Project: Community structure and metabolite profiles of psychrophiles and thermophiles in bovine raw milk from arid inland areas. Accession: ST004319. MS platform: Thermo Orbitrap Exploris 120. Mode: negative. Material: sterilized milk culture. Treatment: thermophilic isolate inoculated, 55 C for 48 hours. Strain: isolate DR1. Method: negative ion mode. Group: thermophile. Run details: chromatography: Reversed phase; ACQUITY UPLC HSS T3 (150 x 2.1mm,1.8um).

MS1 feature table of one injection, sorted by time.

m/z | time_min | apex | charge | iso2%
294.832 | 6.19 | 4.5e4 | - | -
450.168 | 6.19 | 3.6e4 | - | -
359.281 | 6.19 | 3.5e4 | - | -
630.307 | 6.19 | 3.3e4 | - | -
815.439 | 6.19 | 2.6e4 | - | -
762.174 | 6.19 | 7.5e4 | - | -
735.154 | 6.19 | 5.4e4 | - | -
429.215 | 6.19 | 5.0e4 | - | -
211.099 | 6.19 | 3.3e4 | - | -
517.195 | 6.20 | 1.7e5 | 1 | -
790.599 | 6.20 | 5.0e4 | - | -
657.122 | 6.20 | 3.9e4 | - | -
541.076 | 6.20 | 3.7e4 | - | -
319.229 | 6.20 | 3.6e4 | - | -
745.079 | 6.20 | 1.1e5 | - | -
464.314 | 6.20 | 5.2e4 | - | -
327.255 | 6.20 | 3.9e4 | - | -
450.136 | 6.21 | 1.5e5 | - | -
637.121 | 6.21 | 8.6e4 | - | -
707.350 | 6.21 | 8.2e4 | - | -
833.668 | 6.21 | 7.8e4 | - | -
603.137 | 6.21 | 5.8e4 | - | -
619.277 | 6.21 | 5.1e4 | - | -
533.317 | 6.21 | 4.2e4 | - | -
674.518 | 6.21 | 3.8e4 | - | -
181.072 | 6.21 | 3.7e4 | - | -
664.149 | 6.21 | 3.2e4 | - | -
641.093 | 6.21 | 5.6e4 | - | -
523.332 | 6.21 | 5.3e4 | - | -
457.334 | 6.21 | 5.3e4 | - | -
294.216 | 6.21 | 5.1e4 | - | -
581.171 | 6.21 | 4.0e4 | - | -
635.154 | 6.21 | 3.4e4 | - | -
214.860 | 6.21 | 3.2e4 | - | -
820.569 | 6.21 | 3.2e4 | - | -
509.171 | 6.22 | 5.1e4 | - | -
303.234 | 6.22 | 5.1e4 | - | -
821.570 | 6.22 | 4.6e4 | - | -
906.436 | 6.22 | 4.0e4 | - | -
816.618 | 6.22 | 3.9e4 | - | -
719.491 | 6.22 | 3.1e4 | - | -
912.164 | 6.22 | 5.7e4 | - | -
323.155 | 6.22 | 5.5e4 | - | -
711.487 | 6.22 | 5.2e4 | - | -
807.180 | 6.22 | 5.0e4 | - | -
381.338 | 6.22 | 3.9e4 | - | -
285.112 | 6.23 | 1.5e5 | - | -
414.233 | 6.23 | 6.3e4 | - | -
817.581 | 6.23 | 5.9e4 | - | -
264.125 | 6.23 | 5.3e4 | - | -
404.130 | 6.23 | 3.8e4 | - | -
500.281 | 6.23 | 3.0e4 | - | -
614.122 | 6.23 | 2.2e5 | - | -
876.508 | 6.23 | 5.7e4 | - | -
287.109 | 6.23 | 5.7e4 | - | -
789.551 | 6.23 | 4.4e4 | - | -
861.642 | 6.23 | 4.3e4 | - | -
605.298 | 6.23 | 4.0e4 | - | -
587.103 | 6.24 | 1.1e5 | - | -
313.239 | 6.24 | 1.0e5 | - | -
669.064 | 6.24 | 9.7e4 | - | -
377.305 | 6.24 | 4.9e4 | - | -
516.126 | 6.24 | 4.4e4 | - | -
395.391 | 6.24 | 4.2e4 | - | -
974.724 | 6.24 | 3.7e4 | - | -
397.203 | 6.24 | 3.7e4 | - | -
512.100 | 6.24 | 3.5e4 | - | -
101.934 | 6.24 | 2.3e5 | - | -
795.180 | 6.24 | 8.5e4 | - | -
256.074 | 6.24 | 5.1e4 | - | -
698.160 | 6.24 | 4.3e4 | - | -
513.312 | 6.25 | 1.9e5 | 1 | -
146.994 | 6.25 | 5.2e4 | - | -
740.525 | 6.25 | 4.9e4 | - | -
182.989 | 6.25 | 4.7e4 | - | -
124.041 | 6.25 | 4.7e4 | - | -
929.706 | 6.25 | 4.6e4 | - | -
522.067 | 6.25 | 3.4e4 | - | -
113.025 | 6.25 | 3.3e4 | - | -
551.310 | 6.25 | 1.1e5 | 1 | -
439.217 | 6.25 | 9.9e4 | - | -
465.327 | 6.25 | 8.3e4 | - | -
826.186 | 6.25 | 6.3e4 | - | -
734.573 | 6.25 | 4.0e4 | - | -
721.509 | 6.25 | 3.6e4 | - | -
799.167 | 6.25 | 3.6e4 | - | -
699.136 | 6.25 | 2.5e5 | 1 | 36
122.000 | 6.25 | 3.7e4 | - | -
325.019 | 6.25 | 3.6e4 | - | -
790.601 | 6.25 | 3.3e4 | - | -
726.439 | 6.26 | 1.2e5 | 1 | -
437.269 | 6.26 | 8.3e4 | - | -
674.517 | 6.26 | 5.4e4 | - | -
280.237 | 6.26 | 4.9e4 | - | -
130.999 | 6.26 | 4.1e4 | - | -
671.085 | 6.26 | 3.5e4 | - | -
370.342 | 6.26 | 3.5e4 | - | -
309.154 | 6.26 | 5.6e4 | - | -
561.024 | 6.26 | 3.9e4 | - | -
612.118 | 6.26 | 3.8e4 | - | -
